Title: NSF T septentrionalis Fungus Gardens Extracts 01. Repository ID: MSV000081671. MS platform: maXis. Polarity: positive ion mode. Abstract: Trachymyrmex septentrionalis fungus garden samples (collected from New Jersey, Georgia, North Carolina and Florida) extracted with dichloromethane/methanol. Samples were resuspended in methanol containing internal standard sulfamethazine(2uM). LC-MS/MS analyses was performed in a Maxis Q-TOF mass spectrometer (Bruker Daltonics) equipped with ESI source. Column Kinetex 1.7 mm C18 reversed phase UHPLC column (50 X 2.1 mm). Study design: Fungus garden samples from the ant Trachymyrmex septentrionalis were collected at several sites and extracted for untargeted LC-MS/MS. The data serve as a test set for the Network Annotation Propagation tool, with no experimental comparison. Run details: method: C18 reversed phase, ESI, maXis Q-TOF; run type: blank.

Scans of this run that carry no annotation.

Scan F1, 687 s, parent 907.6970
mz: [355.0682, 779.5797, 281.0545, 889.6916, 625.2614, 299.0638, 890.7007, 904.5626, 821.6310, 905.6888, 359.0342, 300.0597, 781.6074, 430.0904, 431.0893, 907.6866, 849.6749, 691.8905]
intensity: [100, 76, 67, 53, 52, 51, 47, 47, 41, 40, 35, 35, 34, 30, 28, 28, 28, 27]

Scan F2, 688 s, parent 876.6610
mz: [876.6574, 874.6446, 873.5822, 873.6477, 872.5753, 593.2673, 763.5289, 595.3030, 242.1445, 873.2139, 239.0934, 874.5880, 465.3748, 201.1662, 428.2721, 210.1316, 231.1926, 803.0936]
intensity: [100, 42, 36, 31, 24, 21, 17, 17, 17, 17, 13, 12, 12, 11, 11, 11, 11, 11]

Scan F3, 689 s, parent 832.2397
mz: [355.0698, 299.0606, 239.0951, 356.0704, 359.0277, 357.0651, 415.0355, 429.0884, 300.0620, 221.0872, 225.0427, 281.0498, 416.0351, 341.0160, 285.0074, 417.0349, 344.9778, 418.9965]
intensity: [100, 64, 38, 33, 21, 20, 20, 17, 16, 14, 14, 12, 11, 10, 9, 7, 7, 7]

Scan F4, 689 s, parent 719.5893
mz: [719.5955, 717.5916, 716.5651, 705.5137, 435.3188, 436.3259, 717.4474, 579.3592, 688.5582, 246.2318, 237.0780, 256.2059, 703.5936, 636.1401, 649.5126, 263.2403, 551.3108, 429.2697]
intensity: [100, 40, 26, 16, 15, 14, 13, 12, 11, 11, 11, 10, 10, 10, 9, 9, 9, 9]

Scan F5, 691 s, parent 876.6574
mz: [876.6577, 594.2734, 217.1060, 874.6562, 593.2638, 873.6566, 872.5562, 577.5151, 533.2692, 546.3980, 874.5910, 595.2935, 760.4295, 873.0736, 410.2215, 763.5306, 279.1564, 441.2262]
intensity: [100, 31, 26, 21, 17, 13, 13, 9, 9, 9, 8, 8, 8, 8, 8, 8, 7, 7]

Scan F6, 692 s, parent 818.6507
mz: [818.6473, 706.5176, 707.5334, 550.4063, 662.5392, 306.1509, 815.6769, 338.2386, 495.3187, 596.4424, 392.2735, 785.6763, 280.1482, 616.5729, 576.3854, 411.2835, 617.8248, 632.4440]
intensity: [100, 13, 11, 8, 7, 4, 4, 4, 3, 3, 3, 3, 3, 3, 3, 3, 3, 3]

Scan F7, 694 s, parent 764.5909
mz: [706.6329, 707.6335, 708.6394, 705.4978, 579.5512, 225.0667, 761.5953, 575.4991, 351.2500, 762.5260, 397.3762, 299.0524, 708.7255, 494.3806, 762.0661, 629.4845, 729.6281]
intensity: [100, 48, 12, 6, 6, 6, 6, 6, 5, 5, 5, 5, 5, 4, 4, 4, 4]

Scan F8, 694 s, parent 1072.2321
mz: [541.1190, 1005.2437, 1004.2435, 1006.2496, 1003.2423, 543.1193, 615.1419, 542.1165, 507.0873, 581.1111, 1007.2300, 433.0708, 467.0984, 616.1340, 469.0966, 434.0829, 203.1298, 508.0939]
intensity: [100, 68, 67, 60, 48, 30, 29, 20, 16, 15, 14, 11, 10, 10, 10, 10, 9, 9]

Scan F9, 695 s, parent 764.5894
mz: [706.6299, 707.6361, 708.6375, 709.6295, 195.0094, 761.5750, 429.2711, 184.0724]
intensity: [100, 41, 14, 6, 5, 5, 4, 4]

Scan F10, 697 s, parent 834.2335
mz: [355.0663, 706.6339, 357.0729, 225.0464, 707.6282, 299.0580, 776.6247, 341.0157, 359.0277, 299.0899, 285.0035, 343.0212, 281.0531, 239.0990, 240.0950, 482.2601, 429.0818, 266.9982]
intensity: [100, 86, 31, 30, 28, 27, 26, 22, 22, 21, 20, 20, 20, 17, 17, 17, 17, 17]

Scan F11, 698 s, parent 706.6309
mz: [706.6265, 704.5637, 575.4985, 201.1737, 430.0963, 703.5547, 327.1711, 360.0705, 394.0366, 495.2609, 646.5330, 361.2952, 270.0938, 425.2885, 640.9784, 325.3783, 301.0560, 297.1634]
intensity: [100, 19, 17, 15, 15, 15, 14, 13, 13, 13, 12, 11, 11, 11, 11, 10, 10, 9]

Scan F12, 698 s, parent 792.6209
mz: [734.6653, 735.6662, 790.6322, 240.0914, 789.6463, 237.0833, 706.6332, 792.6234, 736.6588, 663.4387, 358.0645, 478.2519, 753.5735, 790.6890, 307.2861, 478.2920, 338.2741, 360.0368]
intensity: [100, 42, 15, 11, 11, 9, 8, 7, 7, 7, 7, 7, 7, 6, 6, 6, 6, 6]

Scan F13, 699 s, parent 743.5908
mz: [743.5925, 741.5895, 441.3731, 335.2104, 337.2349, 488.4680, 615.4689, 741.6839, 195.0025, 441.2800, 333.1996, 203.1987, 336.2285, 308.3099, 347.2170, 463.3755, 203.1871, 339.2096]
intensity: [100, 65, 37, 22, 19, 15, 15, 14, 14, 14, 13, 13, 13, 12, 12, 12, 11, 11]

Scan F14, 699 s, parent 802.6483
mz: [734.6633, 735.6614, 741.5894, 679.4676, 743.6097, 736.6770, 225.0496, 434.1742, 355.0575, 264.2847, 438.3677, 689.5472, 310.1052, 238.1882, 311.2557, 327.0917, 749.0278, 662.6046]
intensity: [100, 46, 11, 11, 11, 9, 8, 7, 7, 6, 6, 6, 6, 6, 6, 5, 5, 5]

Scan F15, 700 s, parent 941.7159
mz: [941.7143, 938.7377, 937.7296, 594.5446, 706.6545, 235.9992, 267.1950, 817.7349, 531.4014, 939.5451, 446.3365, 581.2709, 515.4154, 702.6103, 829.5657, 259.1329, 834.5768, 241.1964]
intensity: [100, 23, 13, 13, 13, 11, 11, 11, 10, 10, 9, 9, 9, 9, 8, 8, 8, 8]

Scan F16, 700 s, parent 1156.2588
mz: [1154.2627, 1156.2623, 1153.2777, 357.0703, 416.0343, 373.1057, 355.0728, 223.0615, 372.1049, 448.1018, 430.0855, 356.0684, 431.0867, 281.0472, 297.0786, 445.1465, 358.0615, 359.0303]
intensity: [100, 81, 52, 12, 11, 11, 11, 10, 9, 8, 7, 7, 7, 6, 6, 6, 6, 6]

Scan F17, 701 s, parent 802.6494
mz: [734.6663, 735.6616, 773.5867, 369.1515, 719.6207, 595.4154, 521.3978, 614.5126, 378.3709, 745.6091, 802.6544, 631.5635, 414.2946, 472.2574, 588.5366, 714.9583, 741.5256, 747.5273]
intensity: [100, 52, 18, 13, 12, 11, 11, 11, 11, 11, 11, 11, 10, 10, 10, 10, 9, 9]

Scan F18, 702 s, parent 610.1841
mz: [355.0707, 239.0944, 267.0016, 299.0573, 285.0095, 418.9914, 357.0654, 400.9818, 419.9939, 416.0349, 221.0805, 415.0400, 344.9787, 287.0097, 303.0201, 286.0168, 281.0497, 401.9985]
intensity: [100, 75, 64, 63, 58, 35, 33, 19, 19, 18, 18, 17, 17, 17, 16, 16, 16, 15]

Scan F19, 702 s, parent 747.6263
mz: [747.6251, 745.6088, 743.5964, 463.3535, 233.1877, 375.3546, 744.6214, 551.4996, 319.2403, 239.2415, 709.3691, 744.6906, 716.5732, 745.4893, 744.8544, 464.3499, 615.4563, 676.6046]
intensity: [100, 52, 15, 13, 10, 10, 9, 9, 9, 8, 8, 8, 7, 7, 7, 7, 7, 6]

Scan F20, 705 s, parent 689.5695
mz: [689.5635, 686.4420, 433.3356, 686.7884, 687.1358, 686.6100, 573.1355, 577.4453, 687.6219, 560.4261, 687.4531, 278.2959, 301.2843, 313.2724, 686.5331, 228.1684, 543.2482, 633.5051]
intensity: [100, 40, 27, 23, 23, 21, 20, 19, 18, 18, 17, 17, 17, 17, 16, 16, 15, 15]

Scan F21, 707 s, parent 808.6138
mz: [750.6564, 751.6557, 751.6995, 352.2143, 805.6382, 747.6340, 201.1602, 438.3761, 337.2162, 233.1712, 481.1718, 749.4636, 690.6430, 395.2327, 770.9860, 284.2690, 351.2175, 439.3514]
intensity: [100, 36, 19, 11, 9, 9, 9, 9, 8, 8, 8, 8, 7, 7, 7, 7, 6, 6]

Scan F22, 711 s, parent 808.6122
mz: [750.6572, 751.6585, 752.6625, 244.1044, 603.4784, 241.1365, 435.1899, 683.6335, 749.5284, 642.6006, 604.5342, 590.5175, 743.6036, 335.0400, 805.6608, 445.3487, 677.4747, 295.1075]
intensity: [100, 40, 17, 13, 13, 12, 12, 10, 10, 10, 10, 9, 9, 9, 9, 9, 9, 8]

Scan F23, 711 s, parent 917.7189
mz: [917.7116, 750.6574, 640.2661, 545.8929, 245.2275, 915.7202, 639.2748, 638.4755, 801.6142, 388.9759, 914.6743, 357.0760, 895.0341, 913.7197, 859.0436, 221.2253, 702.5650, 477.2474]
intensity: [100, 20, 18, 13, 13, 12, 12, 11, 9, 9, 9, 9, 8, 8, 8, 8, 8, 8]

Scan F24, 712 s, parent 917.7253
mz: [917.7142, 637.5090, 524.8351, 913.7222, 912.5883, 744.6607, 218.1024, 634.4346, 716.6389, 399.3388, 639.2897, 640.2849, 916.1303, 603.5284, 654.9990, 733.5755, 752.6572, 245.2168]
intensity: [100, 14, 13, 12, 10, 9, 9, 9, 9, 9, 9, 9, 8, 8, 7, 7, 7, 7]

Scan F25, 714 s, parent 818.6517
mz: [818.6505, 706.5265, 750.6530, 707.5280, 594.3977, 660.5194, 446.2578, 751.6580, 814.6479, 436.2658, 294.9831, 464.2671, 504.4214, 548.4310, 420.2969, 306.1335, 462.3168, 617.4924]
intensity: [100, 24, 15, 14, 6, 4, 3, 3, 3, 3, 2, 2, 2, 2, 2, 2, 2, 2]

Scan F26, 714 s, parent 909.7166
mz: [909.7077, 907.7173, 599.5110, 429.0909, 678.7114, 695.5894, 552.9966, 781.5895, 651.4762, 467.3450, 624.0349, 239.0891, 839.4819, 840.6310, 227.9552, 525.4634, 534.9862, 614.4674]
intensity: [100, 33, 24, 21, 21, 21, 19, 17, 16, 16, 16, 16, 15, 14, 13, 13, 13, 13]

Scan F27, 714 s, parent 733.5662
mz: [733.5682, 731.5782, 319.2306, 731.6830, 356.0646, 320.2401, 229.1353, 243.2098, 351.2467, 319.1910, 295.1828, 195.0022, 699.5731, 598.4820, 254.2873, 510.4210, 689.0098, 731.4944]
intensity: [100, 37, 28, 27, 21, 18, 18, 18, 16, 15, 14, 13, 13, 13, 12, 12, 12, 12]

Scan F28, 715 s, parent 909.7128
mz: [909.7067, 907.6989, 847.7205, 598.4857, 481.9603, 263.2353, 355.0801, 630.4956, 499.4219, 839.6594, 624.0476, 571.4332, 906.7904, 680.5711, 799.6043, 439.3344, 619.4363, 877.7209]
intensity: [100, 24, 20, 18, 18, 17, 17, 16, 15, 15, 15, 15, 15, 15, 14, 14, 14, 14]

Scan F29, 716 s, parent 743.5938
mz: [743.5915, 335.2142, 195.0028, 741.5786, 509.2798, 195.1091, 219.1069, 684.4333, 341.2383, 251.1303, 423.3733, 657.5306, 739.6240, 460.3318, 491.3380, 177.1682, 449.4195, 699.4829]
intensity: [100, 32, 32, 29, 18, 16, 16, 16, 16, 15, 14, 14, 13, 13, 13, 13, 13, 13]

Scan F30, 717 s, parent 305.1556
mz: [305.1555, 220.2766, 243.2076, 194.8681, 210.8780, 233.8852, 253.8834]
intensity: [100, 15, 12, 11, 10, 9, 9]
